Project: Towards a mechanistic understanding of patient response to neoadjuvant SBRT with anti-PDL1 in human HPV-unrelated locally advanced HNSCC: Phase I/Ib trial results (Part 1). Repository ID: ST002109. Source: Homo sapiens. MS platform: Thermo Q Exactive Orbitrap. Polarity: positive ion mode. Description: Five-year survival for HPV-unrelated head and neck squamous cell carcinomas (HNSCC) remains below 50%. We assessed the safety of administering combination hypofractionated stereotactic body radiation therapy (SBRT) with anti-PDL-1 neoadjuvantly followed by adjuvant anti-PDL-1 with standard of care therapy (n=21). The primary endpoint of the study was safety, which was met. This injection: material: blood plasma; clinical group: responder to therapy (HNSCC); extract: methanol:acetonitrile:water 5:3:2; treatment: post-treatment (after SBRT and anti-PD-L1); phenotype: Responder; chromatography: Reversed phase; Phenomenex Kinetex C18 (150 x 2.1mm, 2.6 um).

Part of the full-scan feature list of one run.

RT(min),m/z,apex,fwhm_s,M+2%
0.59,486.867,1.3e6,1,-
0.59,170.958,1.3e6,2,-
0.59,111.541,1.1e6,2,-
0.59,554.854,9.8e5,2,-
0.59,323.931,8.0e5,2,-
0.59,100.033,7.7e5,2,-
0.59,622.841,7.6e5,2,-
0.59,91.025,7.4e5,2,-
0.59,548.837,6.2e5,2,-
0.59,684.811,3.9e5,1,-
0.59,616.824,3.7e5,1,-
0.59,434.853,3.4e5,1,-
0.59,111.537,3.3e5,1,-
0.59,427.067,3.2e5,3,-
0.59,300.915,3.1e5,2,-
0.59,261.961,3.0e5,2,-
0.59,538.877,2.8e5,2,-
0.59,88.525,2.8e5,2,-
0.59,72.010,2.7e5,2,-
0.59,366.866,2.6e5,2,-
0.59,288.922,8.7e6,2,-
0.59,424.896,3.4e6,2,-
0.59,356.909,2.8e6,2,-
0.59,304.896,2.5e6,2,-
0.59,492.884,2.1e6,2,-
0.59,560.871,1.7e6,2,-
0.59,628.858,1.5e6,2,-
0.59,440.870,1.3e6,2,-
0.59,696.845,1.2e6,2,-
0.59,272.944,1.1e6,3,12
0.59,508.858,9.5e5,2,-
0.59,372.883,8.7e5,2,-
0.59,161.128,8.6e5,4,-
0.59,690.828,7.8e5,2,-
0.59,576.845,7.0e5,2,-
0.59,758.815,7.0e5,1,-
0.59,712.819,5.6e5,1,-
0.59,408.919,5.5e5,2,-
0.59,826.802,4.7e5,1,-
0.59,340.932,4.4e5,2,-
0.59,894.790,4.0e5,1,-
0.59,476.906,3.9e5,2,-
0.59,337.074,3.6e5,7,-
0.59,236.908,3.4e5,2,-
0.59,606.864,3.1e5,2,-
0.59,320.869,3.1e5,2,-
0.59,501.086,2.9e5,4,32
0.60,764.832,8.2e5,2,-
0.60,832.820,6.3e5,1,-
0.60,900.807,5.4e5,1,-
0.60,780.806,4.8e5,1,-
0.60,644.832,4.7e5,2,-
0.60,848.794,3.3e5,1,-
0.60,575.105,3.3e5,4,51
0.60,411.093,3.0e5,5,-
0.60,544.894,2.4e5,2,-
0.60,707.840,2.4e5,1,-
0.60,270.977,9.1e5,3,-
0.60,191.076,6.0e5,3,-
0.60,177.061,4.3e5,4,-
0.60,169.095,4.2e5,4,-
0.60,327.051,3.0e5,2,-
0.60,741.834,2.5e5,1,-
0.61,812.830,3.7e5,2,-
0.62,226.951,4.9e7,2,1
0.62,90.977,2.6e7,3,1
0.62,242.925,2.5e7,2,7
0.62,158.964,1.6e7,2,1
0.62,430.913,9.5e6,2,2
0.62,362.926,8.7e6,2,3
0.62,446.887,6.1e6,2,6
0.62,378.900,6.0e6,2,6
0.62,498.901,5.8e6,2,3
0.62,258.899,5.0e6,2,15
0.62,566.888,4.6e6,2,4
0.62,174.938,4.2e6,2,7
0.62,106.951,4.1e6,2,-
0.62,514.875,3.8e6,2,7
0.62,294.939,3.5e6,2,-
0.62,634.875,3.4e6,2,4
0.62,582.862,3.2e6,2,9
0.62,702.862,2.8e6,2,4
0.62,650.849,2.7e6,2,7
0.62,718.836,2.6e6,2,8
0.62,786.823,2.0e6,2,9
0.62,462.861,2.0e6,2,14
0.62,770.850,1.9e6,2,-
0.62,394.874,1.8e6,2,16
0.62,838.837,1.6e6,2,-
0.62,854.811,1.6e6,2,8
0.62,530.848,1.3e6,2,-
0.62,598.836,1.1e6,2,-
0.62,666.823,1.1e6,2,-
0.62,922.798,1.0e6,2,-
0.62,734.810,1.0e6,2,15
0.62,906.824,9.4e5,2,-
0.62,802.798,8.7e5,2,-
0.62,870.785,7.2e5,2,-
0.62,752.830,7.1e5,2,-
0.62,778.837,5.6e5,2,-
0.62,820.817,5.4e5,2,-
0.62,744.843,5.3e5,2,-
0.62,185.042,5.0e5,3,-
0.62,676.856,4.9e5,2,-
0.62,710.849,4.9e5,2,-
0.62,132.003,4.9e5,3,-
0.62,189.160,4.8e5,2,-
0.62,170.092,4.8e5,5,-
0.62,726.823,4.7e5,1,-
0.62,760.818,4.6e5,2,-
0.62,938.772,4.6e5,2,-
0.62,846.824,4.4e5,1,-
0.62,286.951,4.2e5,3,-
0.62,684.842,4.2e5,2,-
0.62,862.798,4.1e5,1,-
0.62,974.812,4.0e5,2,-
0.62,642.862,3.9e5,2,-
0.62,828.804,3.8e5,2,-
0.62,896.791,3.8e5,2,-
0.62,794.811,3.8e5,2,-
0.62,200.040,3.5e5,3,-
0.62,178.059,3.3e5,3,-
0.62,888.804,3.1e5,2,-
0.62,668.869,2.9e5,2,-
0.62,410.847,2.8e5,1,-
0.62,956.792,2.6e5,1,-
0.62,682.797,2.5e5,1,-
0.62,768.804,2.5e5,1,-
0.62,122.925,3.7e6,2,-
0.62,310.912,3.1e6,2,7
0.62,326.886,1.0e6,2,-
0.62,190.912,9.3e5,2,-
0.62,274.873,6.8e5,2,-
0.62,175.119,6.4e5,5,-
0.62,124.923,6.4e5,2,-
0.62,692.831,4.2e5,2,-
0.62,108.949,3.8e5,2,-
0.62,478.835,3.2e5,2,-
0.62,546.823,2.8e5,2,-
0.62,750.785,2.7e5,2,-
0.62,614.810,2.6e5,2,-
0.62,459.940,2.5e5,1,-
0.63,255.978,9.3e5,2,-
0.63,269.993,8.0e5,2,-
0.63,271.952,4.6e5,2,-
0.63,342.989,4.4e5,2,-
0.63,462.989,4.2e5,1,-
0.63,285.967,3.4e5,1,-
0.63,530.977,3.4e5,1,-
0.63,285.988,3.1e5,2,-
0.63,488.872,3.1e5,1,-
0.63,219.026,6.3e6,2,7
0.63,200.068,2.2e6,1,-
0.63,216.923,2.1e6,2,-
0.63,134.019,1.7e6,2,-
0.63,327.015,1.3e6,2,-
0.63,120.003,1.2e6,2,-
0.63,232.896,1.1e6,2,-
0.63,241.008,1.0e6,2,-
0.63,259.027,7.6e5,2,-
0.63,233.001,6.6e5,1,-
0.63,300.004,6.2e5,1,-
0.63,420.884,6.0e5,1,-
0.63,395.002,5.6e5,1,-
0.63,352.897,5.5e5,1,-
0.63,149.993,4.0e5,2,-
0.63,150.977,3.9e5,5,-
0.63,234.894,3.9e5,2,-
0.63,361.009,3.7e5,2,-
0.63,339.027,3.5e5,1,-
0.63,368.871,3.1e5,1,-
0.63,120.966,2.7e5,2,-
0.63,504.845,2.5e5,2,-
0.63,165.988,2.5e5,2,-
0.64,162.112,6.9e7,1,-
0.64,104.107,2.1e7,2,-
0.64,184.094,6.8e6,1,-
0.64,191.040,6.5e6,2,-
0.64,225.034,6.1e6,2,-
0.64,164.029,2.3e6,2,-
0.64,244.079,1.6e6,2,-
0.64,207.014,1.5e6,2,-
0.64,271.040,1.2e6,2,-
0.64,165.013,1.1e6,2,-
0.64,151.048,1.0e6,2,-
0.64,152.022,8.6e5,1,-
0.64,104.993,8.1e5,2,-
0.64,145.049,7.7e5,1,-
0.64,220.067,6.7e5,2,-
0.64,125.021,5.5e5,1,-
0.64,180.003,5.3e5,2,-
0.64,98.058,3.3e5,1,-
0.64,287.013,3.3e5,2,-
0.64,214.006,3.1e5,1,-
0.64,151.039,2.9e5,3,-
0.64,132.077,8.3e7,1,1
0.64,114.066,4.7e7,1,-
0.64,203.052,4.6e7,2,1
0.64,90.056,1.5e7,2,-
0.64,74.061,1.3e7,1,-
0.64,147.076,1.1e7,3,-
0.64,130.050,1.1e7,5,-
0.64,169.058,7.5e6,2,-
0.64,136.048,6.9e6,1,4
0.64,76.076,5.5e6,1,-
0.64,120.066,5.1e6,2,-
0.64,129.066,4.2e6,1,-
0.64,383.115,3.6e6,2,-
0.64,148.060,2.2e6,2,-
0.64,76.040,2.2e6,11,-
0.64,154.059,2.1e6,2,-
0.64,176.103,1.5e6,2,-
0.64,102.055,1.4e6,2,-
0.64,198.085,1.4e6,2,-
0.64,96.922,1.3e6,4,-
0.64,169.986,1.3e6,2,-
0.64,122.027,1.2e6,2,-
0.64,261.011,1.2e6,2,-
0.64,106.050,1.2e6,3,-
0.64,365.105,1.0e6,2,-
0.64,148.004,1.0e6,3,-
0.64,133.074,9.9e5,1,-
0.64,152.032,7.7e5,3,-
0.64,248.999,6.7e5,1,-
0.64,192.024,6.6e5,2,-
0.64,318.969,6.0e5,1,-
0.64,176.040,5.4e5,1,-
0.64,185.032,5.1e5,2,-
0.64,155.043,4.9e5,3,-
0.64,320.966,4.8e5,1,-
0.64,249.107,4.3e5,1,-
0.64,133.061,4.2e5,4,-
0.64,112.896,4.2e5,2,-
0.64,177.024,4.0e5,3,-
0.64,196.865,3.9e5,1,-
0.64,206.894,3.9e5,2,-
0.64,98.919,3.7e5,4,-
0.64,263.007,3.4e5,2,-
0.64,185.960,2.8e5,3,-
0.64,175.058,2.7e5,2,-
0.65,116.071,1.2e8,2,-
0.65,140.068,2.1e7,2,-
0.65,70.066,8.0e6,2,-
0.65,104.071,4.5e6,2,-
0.65,83.022,3.8e6,2,-
0.65,156.042,3.1e6,2,6
0.65,160.034,2.7e6,1,-
0.65,138.052,2.6e6,2,-
0.65,74.097,2.2e6,6,-
0.65,146.117,2.1e6,2,-
0.65,257.147,9.9e5,1,-
0.65,121.072,9.0e5,1,-
0.65,117.068,4.6e5,2,-
0.65,170.033,4.6e5,2,-
0.65,276.119,3.8e5,2,-
0.65,187.057,1.3e6,2,-
0.65,102.067,1.2e6,3,-
0.65,229.118,1.1e6,1,-
0.65,175.108,5.3e5,1,-
0.65,141.066,4.2e5,2,-
0.65,199.988,3.5e5,1,-
0.65,230.096,3.1e5,1,-
0.65,179.005,3.0e5,1,-
0.66,118.086,1.1e8,2,3
0.66,204.123,7.7e7,1,-
0.66,132.102,6.2e7,2,-
0.66,72.082,3.6e7,1,-
0.66,182.081,2.6e7,1,-
0.66,86.097,2.5e7,2,-
0.66,150.058,8.9e6,1,-
0.66,169.035,8.3e6,1,-
0.66,130.086,7.4e6,1,-
0.66,165.055,7.0e6,1,-
0.66,160.133,6.2e6,1,-
0.66,144.102,5.5e6,1,-
0.66,136.076,5.3e6,1,-
0.66,139.050,4.3e6,1,-
0.66,229.154,4.2e6,1,-
0.66,137.046,4.1e6,1,-
0.66,218.138,3.4e6,1,-
0.66,102.128,3.1e6,1,-
0.66,212.999,3.1e6,1,-
0.66,133.032,3.0e6,1,-
0.66,226.045,2.6e6,1,-
0.66,159.028,2.1e6,1,-
0.66,226.105,2.1e6,1,-
0.66,172.977,2.1e6,1,-
0.66,121.040,1.9e6,1,-
0.66,192.159,1.8e6,1,-
0.66,123.044,1.7e6,1,-
0.66,239.064,1.5e6,3,-
0.66,119.016,1.3e6,1,-
0.66,148.097,1.3e6,1,-
0.66,270.958,1.2e6,1,-
0.66,241.031,1.1e6,4,-
0.66,163.053,1.1e6,1,-
0.66,214.003,1.0e6,1,-
0.66,186.112,9.9e5,1,-
0.66,267.058,8.5e5,1,-
0.66,158.117,8.3e5,1,-
0.66,137.987,7.3e5,1,-
0.66,119.049,7.2e5,1,-
0.66,84.081,6.9e5,5,-
0.66,85.029,6.9e5,2,-
0.66,128.951,6.4e5,1,-
0.66,215.016,6.0e5,1,-
0.66,241.154,5.0e5,1,-
0.66,280.987,4.9e5,1,-
0.66,172.040,4.8e5,1,-
0.66,132.987,4.7e5,2,-
0.66,559.131,4.6e5,2,-
0.66,194.118,4.6e5,1,-
0.66,169.977,4.5e5,1,-
0.66,241.104,4.3e5,8,-
0.66,286.932,4.2e5,1,-
0.66,234.981,4.2e5,1,-
0.66,233.982,4.1e5,1,-
0.66,485.112,4.1e5,3,-
0.66,263.013,4.0e5,4,-
0.66,167.031,3.9e5,1,-
0.66,272.955,3.9e5,1,-
0.66,219.097,3.9e5,1,-
0.66,154.084,3.6e5,1,-
0.66,119.084,3.6e5,1,-
0.66,394.073,3.6e5,1,-
0.66,152.054,3.5e5,2,-
0.66,142.086,3.5e5,3,-
0.66,188.128,3.4e5,1,-
0.66,176.128,3.3e5,1,-
0.66,173.092,3.1e5,2,-
0.66,157.097,3.1e5,1,-
0.66,152.069,2.8e5,1,-
0.66,186.018,2.8e5,2,-
0.66,171.149,2.5e5,10,-
0.66,135.003,2.5e6,6,-
0.66,176.066,1.8e6,2,-
0.66,173.078,1.4e6,2,-
0.66,217.104,6.9e5,3,-
0.66,154.990,6.1e5,2,-
0.66,205.097,5.9e5,2,-
0.66,182.985,4.4e5,2,-
0.66,261.045,3.8e5,2,-
0.66,210.050,3.2e5,2,-
0.66,115.039,2.6e5,68,-
0.66,265.023,2.5e5,3,-
0.67,166.086,6.2e6,2,-
0.67,167.013,9.4e5,2,-
0.67,232.154,9.4e5,2,-
0.67,188.071,5.3e5,2,-
0.67,178.009,3.8e5,2,-
0.67,239.149,2.5e5,2,-
0.67,80.949,3.5e6,4,-
0.67,126.022,1.1e6,4,-
0.67,554.175,6.1e5,8,-
0.67,153.066,4.6e5,2,-
0.67,628.194,4.6e5,57,38
0.67,110.020,3.2e5,2,-
0.67,189.087,3.1e5,5,-
0.67,198.862,3.0e5,3,-
0.67,140.903,2.9e5,2,-
0.67,180.086,2.9e5,5,-
0.68,83.061,1.2e7,7,-
0.68,142.948,4.3e6,2,-
0.68,164.930,2.6e6,2,-
0.68,217.082,2.2e6,5,-
0.68,136.062,1.7e6,68,-
0.68,323.011,1.2e6,2,-
0.68,84.045,9.0e5,13,-
0.68,198.097,8.2e5,5,-
0.68,180.904,7.8e5,2,-
0.68,262.907,6.8e5,2,-
0.68,158.922,6.2e5,2,-
0.68,88.076,5.7e5,10,-
0.68,126.055,5.6e5,68,-
0.68,146.081,5.3e5,6,-
0.68,124.039,5.1e5,68,-
0.68,134.045,4.7e5,4,-
0.68,222.888,4.0e5,1,-
0.68,88.040,3.7e5,6,-
0.68,171.076,3.4e5,5,-
0.68,110.060,3.4e5,68,-
0.68,310.976,2.5e5,2,-
0.70,84.064,6.8e5,7,-
0.70,101.071,4.7e5,7,-
0.70,79.022,2.9e6,9,-
0.72,223.063,1.8e6,67,-
0.72,140.011,1.4e6,4,-
0.72,371.101,1.0e6,11,-
0.72,297.082,7.5e5,57,-
0.72,389.111,4.6e5,46,18
0.72,463.130,3.8e5,41,27
0.72,191.102,3.0e5,4,-
0.72,279.159,2.8e5,68,-
0.72,177.087,2.6e5,5,-
0.72,224.063,2.5e5,67,-
0.72,713.066,2.4e5,8,-
0.73,98.985,5.6e6,4,-
0.73,235.092,1.1e6,3,-
0.73,249.108,9.6e5,3,-
0.73,148.043,8.1e5,7,-
